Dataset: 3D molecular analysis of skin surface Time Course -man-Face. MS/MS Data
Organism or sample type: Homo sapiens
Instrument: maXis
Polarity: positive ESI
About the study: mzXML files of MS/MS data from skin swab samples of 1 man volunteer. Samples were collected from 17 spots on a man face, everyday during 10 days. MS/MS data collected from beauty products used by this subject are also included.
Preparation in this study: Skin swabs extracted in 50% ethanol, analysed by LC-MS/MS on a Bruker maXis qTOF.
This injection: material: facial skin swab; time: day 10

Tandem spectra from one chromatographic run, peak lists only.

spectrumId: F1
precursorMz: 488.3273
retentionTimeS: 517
mz: [163.114,186.910,189.987,226.952,400.901,430.908,485.120,485.362,486.344,488.325]
intensity: [25.5,18.6,24.5,18.6,14.2,13.7,17.7,18.6,16.2,100.0]

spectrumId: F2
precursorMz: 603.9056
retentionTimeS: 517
mz: [165.123,165.161,226.949,277.142,362.929,498.902,566.880,601.727,602.293,603.911]
intensity: [53.3,56.0,100.0,60.0,61.4,62.7,52.0,57.3,56.0,65.3]

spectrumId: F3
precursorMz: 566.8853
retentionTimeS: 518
mz: [171.136,192.188,226.951,237.223,283.267,294.940,362.930,363.929,430.917,498.916]
intensity: [28.2,29.4,87.7,34.4,76.1,37.4,100.0,28.2,78.5,27.6]

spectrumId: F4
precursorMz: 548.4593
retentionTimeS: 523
mz: [214.149,243.165,272.704,276.930,295.227,411.241,479.242,480.220,545.356,548.465]
intensity: [10.0,10.0,13.2,10.2,9.6,9.6,13.9,26.2,12.6,100.0]

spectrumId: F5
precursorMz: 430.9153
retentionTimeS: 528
mz: [113.021,113.137,158.959,158.984,226.953,227.069,227.955,228.950,362.918,428.227]
intensity: [8.6,8.8,9.7,11.5,100.0,10.6,19.9,11.1,10.6,8.3]

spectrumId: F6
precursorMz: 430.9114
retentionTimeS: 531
mz: [100.124,135.057,158.964,197.136,226.953,294.940,360.252,362.936,428.453,429.369]
intensity: [10.3,12.1,12.4,10.3,100.0,10.9,13.0,13.0,12.4,12.4]

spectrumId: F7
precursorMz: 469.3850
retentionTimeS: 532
mz: [128.956,178.993,202.085,255.234,324.874,362.798,365.377,442.424,450.435,469.381]
intensity: [18.7,16.1,16.1,17.0,16.5,19.1,18.3,17.0,16.5,100.0]

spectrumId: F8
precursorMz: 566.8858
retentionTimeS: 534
mz: [158.963,200.887,226.955,294.935,314.272,362.928,430.920,533.361,564.399,564.531]
intensity: [32.1,21.0,40.7,39.1,22.2,100.0,78.2,21.0,21.4,28.8]

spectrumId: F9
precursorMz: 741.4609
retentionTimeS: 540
mz: [527.992,697.957,718.102,721.423,722.177,738.123,738.455,738.739,738.999,741.468]
intensity: [30.4,30.4,31.1,41.6,28.0,32.9,28.6,28.6,28.0,100.0]

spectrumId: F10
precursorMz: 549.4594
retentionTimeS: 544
mz: [142.937,226.957,259.032,298.339,470.446,511.280,512.286,546.368,547.476,549.462]
intensity: [65.7,16.7,17.9,17.3,14.1,100.0,18.6,27.7,22.0,43.1]

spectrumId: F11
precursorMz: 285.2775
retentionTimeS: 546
mz: [91.938,113.097,125.092,180.127,257.248,258.248,260.171,275.263]
intensity: [25.8,33.8,28.5,30.5,100.0,22.5,21.2,29.2]

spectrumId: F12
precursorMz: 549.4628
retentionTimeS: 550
mz: [142.939,277.217,278.217,284.859,511.281,512.285,519.779,529.339,546.025,549.465]
intensity: [22.4,34.7,19.8,16.4,25.0,16.8,17.2,20.9,16.4,100.0]

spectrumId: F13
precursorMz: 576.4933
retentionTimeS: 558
mz: [148.941,198.182,210.925,250.238,356.935,363.208,441.311,574.394,574.463,576.497]
intensity: [8.4,8.9,7.7,7.2,7.9,8.1,7.3,11.1,7.7,100.0]

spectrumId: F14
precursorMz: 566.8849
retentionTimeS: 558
mz: [154.160,158.963,200.067,226.952,294.938,334.293,362.932,430.914,563.368,565.293]
intensity: [15.9,26.9,15.9,100.0,22.4,16.6,77.6,97.9,22.1,17.6]

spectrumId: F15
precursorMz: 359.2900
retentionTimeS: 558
mz: [88.898,158.960,190.802,226.950,275.210,291.015,315.140,319.256,321.279,357.168]
intensity: [44.7,77.7,39.3,92.9,25.0,25.0,41.1,30.3,100.0,33.9]

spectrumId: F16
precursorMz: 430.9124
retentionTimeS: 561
mz: [198.196,226.832,226.852,226.951,227.961,228.958,294.934,352.007,362.932,415.343]
intensity: [8.8,8.1,12.3,100.0,8.4,8.1,13.9,11.2,11.7,8.1]

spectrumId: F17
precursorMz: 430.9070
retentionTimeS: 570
mz: [140.111,188.238,207.981,226.952,227.962,267.855,294.946,379.819,428.174,429.245]
intensity: [7.1,8.1,9.2,100.0,10.4,7.9,8.2,11.2,8.1,7.3]

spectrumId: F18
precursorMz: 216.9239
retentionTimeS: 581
mz: [121.038,162.898,215.151]
intensity: [71.2,100.0,50.9]

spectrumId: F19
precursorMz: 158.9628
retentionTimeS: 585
mz: [127.352,141.086,157.095]
intensity: [100.0,81.3,86.4]

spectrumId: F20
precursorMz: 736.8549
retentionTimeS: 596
mz: [158.965,226.952,230.930,362.930,430.918,498.898,566.873,698.984,702.872,733.163]
intensity: [41.9,100.0,21.7,42.3,46.1,26.6,25.9,20.6,22.1,21.0]

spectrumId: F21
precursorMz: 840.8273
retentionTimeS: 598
mz: [158.965,159.014,159.975,226.951,430.917,476.809,500.903,566.884,634.889,817.479]
intensity: [81.9,35.1,33.9,69.0,39.8,38.6,31.6,100.0,47.9,33.9]
